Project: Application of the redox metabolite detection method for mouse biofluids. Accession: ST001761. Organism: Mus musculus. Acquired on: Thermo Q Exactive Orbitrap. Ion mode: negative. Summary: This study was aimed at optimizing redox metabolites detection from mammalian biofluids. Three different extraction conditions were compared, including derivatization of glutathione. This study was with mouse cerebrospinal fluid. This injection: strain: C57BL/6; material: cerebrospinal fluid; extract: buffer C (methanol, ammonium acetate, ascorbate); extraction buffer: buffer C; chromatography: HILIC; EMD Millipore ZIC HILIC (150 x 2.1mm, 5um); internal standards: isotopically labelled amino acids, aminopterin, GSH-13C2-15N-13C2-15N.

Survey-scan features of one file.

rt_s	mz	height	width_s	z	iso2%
486	343.052	1.0e5	11	-	-
486	238.007	4.7e4	6	-	-
486	379.003	3.4e4	11	-	-
486	316.037	3.3e4	21	-	-
486	193.024	3.2e4	6	-	-
486	311.062	3.2e4	9	-	-
486	334.090	2.8e4	9	-	-
486	246.020	2.2e4	9	-	-
486	178.096	2.2e4	6	-	-
486	365.043	2.1e4	12	-	-
487	92.928	1.5e5	23	-	-
487	282.055	1.0e5	10	-	-
487	94.925	9.5e4	21	-	-
487	194.986	8.4e4	14	-	-
487	315.057	6.0e4	13	-	-
487	229.997	5.5e4	14	-	-
487	244.023	5.4e4	8	-	-
487	134.988	4.6e4	6	-	-
487	107.050	3.7e4	18	-	-
487	310.067	3.1e4	12	-	-
487	406.014	2.9e4	11	-	-
487	479.063	2.7e4	8	-	-
487	221.182	2.5e4	8	-	-
487	277.057	2.4e4	6	-	-
487	100.988	2.2e4	8	-	-
487	233.191	2.0e4	6	-	-
487	377.053	2.0e4	5	-	-
489	157.037	4.6e4	17	-	-
489	365.054	4.3e4	19	-	-
489	157.012	4.0e4	26	-	-
489	93.018	3.7e4	6	-	-
489	170.028	3.5e4	8	-	-
489	135.072	3.3e4	11	-	-
489	214.012	3.2e4	11	-	-
489	229.000	2.4e4	9	-	-
489	534.068	2.2e4	6	-	-
489	108.046	2.1e4	6	-	-
490	239.004	1.5e5	15	-	-
490	145.006	1.5e5	6	-	-
490	200.020	1.3e5	18	-	-
490	216.993	8.7e4	14	-	-
490	100.040	8.6e4	11	-	-
490	303.034	7.5e4	12	1	64
490	122.025	5.4e4	47	-	-
490	158.994	4.5e4	21	-	-
490	350.054	4.2e4	6	-	-
490	287.039	4.2e4	10	-	-
490	134.989	4.0e4	6	-	-
490	74.962	4.0e4	24	-	-
490	154.087	3.7e4	18	-	-
490	153.031	3.6e4	41	-	-
490	246.057	3.2e4	18	-	-
490	209.989	3.2e4	6	-	-
490	263.041	2.8e4	17	-	-
490	283.056	2.6e4	9	-	-
490	223.134	2.2e4	3	-	-
490	339.046	1.9e4	9	-	-
492	245.043	4.2e4	9	-	-
492	352.070	3.4e4	5	-	-
492	197.808	1.8e5	21	-	-
492	247.994	1.8e5	12	-	-
492	138.020	1.5e5	161	-	-
492	381.049	1.3e5	3	-	-
492	182.988	1.3e5	17	-	-
492	291.053	1.2e5	5	-	-
492	202.973	1.1e5	14	-	-
492	195.811	1.1e5	23	-	-
492	288.041	9.8e4	8	-	-
492	353.054	8.8e4	22	1	-
492	127.004	8.2e4	54	-	-
492	273.073	7.8e4	15	-	-
492	331.029	7.6e4	14	-	-
492	380.065	6.6e4	4	-	-
492	249.991	6.4e4	12	-	-
492	135.045	6.3e4	42	-	-
492	394.965	5.8e4	4	-	-
492	156.030	5.7e4	23	-	-
492	305.953	5.6e4	8	-	-
492	319.031	5.6e4	12	-	-
492	371.047	5.4e4	13	-	-
492	86.000	4.6e4	9	-	-
492	319.048	4.1e4	5	-	-
492	204.970	3.9e4	9	-	-
492	333.063	3.9e4	9	-	-
492	428.095	3.7e4	15	-	-
492	431.095	3.5e4	21	-	-
492	258.062	3.4e4	3	-	-
492	378.049	3.4e4	5	-	-
492	380.053	3.1e4	3	-	-
492	281.028	2.4e4	6	-	-
492	305.015	2.4e4	9	-	-
492	361.058	2.3e4	3	-	-
492	330.046	2.3e4	5	-	-
492	349.059	2.3e4	14	-	-
492	269.212	2.2e4	5	-	-
492	280.208	2.2e4	6	-	-
492	317.068	2.1e4	12	-	-
492	250.947	2.1e4	17	-	-
493	116.007	7.3e4	20	-	-
493	145.999	3.2e4	11	-	-
